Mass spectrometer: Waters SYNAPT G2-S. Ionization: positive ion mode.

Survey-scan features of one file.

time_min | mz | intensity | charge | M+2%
0.44 | 101.020 | 1.0e4 | - | -
0.46 | 182.963 | 3.8e5 | - | -
0.46 | 129.015 | 6.2e4 | 1 | -
0.46 | 110.009 | 3.9e4 | 1 | 16
0.46 | 196.990 | 1.9e4 | - | -
0.46 | 185.962 | 1.2e4 | - | -
0.55 | 143.082 | 1.3e5 | - | -
0.55 | 162.113 | 5.7e4 | - | -
0.55 | 118.087 | 3.1e4 | - | -
0.55 | 114.067 | 2.6e4 | - | -
0.55 | 225.124 | 1.2e4 | - | -
0.57 | 144.103 | 3.1e6 | - | -
0.57 | 381.079 | 4.6e4 | 1 | 8
0.57 | 203.151 | 2.0e4 | - | -
0.57 | 365.105 | 1.6e4 | - | -
0.57 | 543.132 | 1.4e4 | 1 | 11
0.57 | 198.088 | 1.3e4 | - | -
0.59 | 229.119 | 4.6e4 | - | -
0.59 | 140.071 | 2.4e4 | - | -
0.59 | 127.051 | 2.3e4 | - | -
0.61 | 168.052 | 4.3e4 | - | -
0.61 | 212.103 | 1.6e4 | 1 | -
0.61 | 128.107 | 1.3e4 | - | -
0.61 | 123.056 | 1.3e4 | - | -
0.61 | 174.088 | 1.2e4 | - | -
0.61 | 189.087 | 1.1e4 | 1 | -
0.63 | 211.069 | 1.6e4 | - | -
0.63 | 114.055 | 1.5e4 | 1 | -
0.63 | 173.093 | 1.4e4 | - | -
0.63 | 130.050 | 1.3e4 | - | -
0.63 | 314.123 | 1.1e4 | - | -
0.64 | 215.016 | 6.3e4 | - | -
0.64 | 165.103 | 1.0e4 | - | -
0.66 | 231.098 | 4.8e4 | 1 | -
0.66 | 196.061 | 2.4e4 | - | -
0.66 | 333.141 | 2.4e4 | - | -
0.66 | 167.093 | 1.2e4 | - | -
0.66 | 213.087 | 1.2e4 | - | -
0.66 | 116.071 | 1.2e4 | 1 | -
0.68 | 469.106 | 4.6e4 | - | -
0.68 | 186.088 | 2.7e4 | - | -
0.68 | 160.133 | 2.4e4 | - | -
0.69 | 146.093 | 2.1e5 | - | -
0.69 | 217.130 | 1.9e5 | - | -
0.69 | 217.155 | 3.2e4 | - | -
0.69 | 267.059 | 1.9e4 | - | -
0.69 | 209.056 | 1.5e4 | - | -
0.69 | 121.040 | 1.2e4 | - | -
0.69 | 337.090 | 1.1e4 | - | -
0.69 | 200.103 | 9.6e3 | - | -
0.71 | 158.118 | 2.1e6 | 1 | -
0.71 | 204.123 | 1.1e5 | 1 | -
0.71 | 139.051 | 9.5e4 | 1 | -
0.71 | 314.124 | 8.3e4 | 1 | -
0.71 | 150.078 | 5.0e4 | - | -
0.71 | 130.087 | 2.9e4 | 1 | -
0.71 | 195.113 | 2.5e4 | - | -
0.71 | 188.103 | 1.9e4 | - | -
0.71 | 356.134 | 1.9e4 | - | -
0.71 | 343.161 | 1.9e4 | 1 | -
0.71 | 138.092 | 1.8e4 | - | -
0.71 | 121.065 | 1.5e4 | - | -
0.71 | 169.036 | 1.3e4 | - | -
0.71 | 262.129 | 1.3e4 | - | -
0.71 | 330.119 | 1.1e4 | - | -
0.71 | 243.145 | 1.1e4 | - | -
0.71 | 156.066 | 1.0e4 | - | -
0.71 | 245.150 | 9.9e3 | - | -
0.73 | 166.073 | 1.7e5 | - | -
0.73 | 123.056 | 7.6e4 | - | -
0.73 | 283.140 | 2.6e4 | 1 | -
0.73 | 150.057 | 2.2e4 | - | -
0.73 | 190.119 | 2.1e4 | - | -
0.73 | 213.124 | 1.7e4 | - | -
0.73 | 207.113 | 1.6e4 | - | -
0.75 | 301.151 | 5.3e4 | 1 | 7
0.75 | 228.098 | 5.1e4 | - | -
0.76 | 342.155 | 2.0e4 | - | -
0.76 | 130.050 | 1.6e4 | - | -
0.76 | 215.016 | 1.5e4 | - | -
0.76 | 212.053 | 1.3e4 | - | -
0.76 | 330.060 | 1.2e4 | - | -
0.76 | 169.061 | 1.1e4 | - | -
0.78 | 311.037 | 1.6e4 | - | -
0.78 | 327.011 | 1.5e4 | 1 | -
0.78 | 182.082 | 1.3e4 | - | -
0.78 | 342.119 | 1.2e4 | - | -
0.78 | 230.114 | 1.2e4 | - | -
0.78 | 113.024 | 1.1e4 | 1 | -
0.80 | 255.134 | 1.5e5 | - | -
0.80 | 202.119 | 1.1e5 | 1 | -
0.80 | 126.092 | 2.0e4 | - | -
0.80 | 159.077 | 1.5e4 | - | -
0.80 | 340.063 | 1.2e4 | - | -
0.80 | 294.101 | 1.1e4 | - | -
0.80 | 517.096 | 1.0e4 | - | -
0.80 | 210.113 | 1.0e4 | - | -
0.81 | 332.134 | 8.3e4 | 1 | 3
0.81 | 158.093 | 3.4e4 | - | -
0.81 | 152.057 | 9.9e3 | - | -
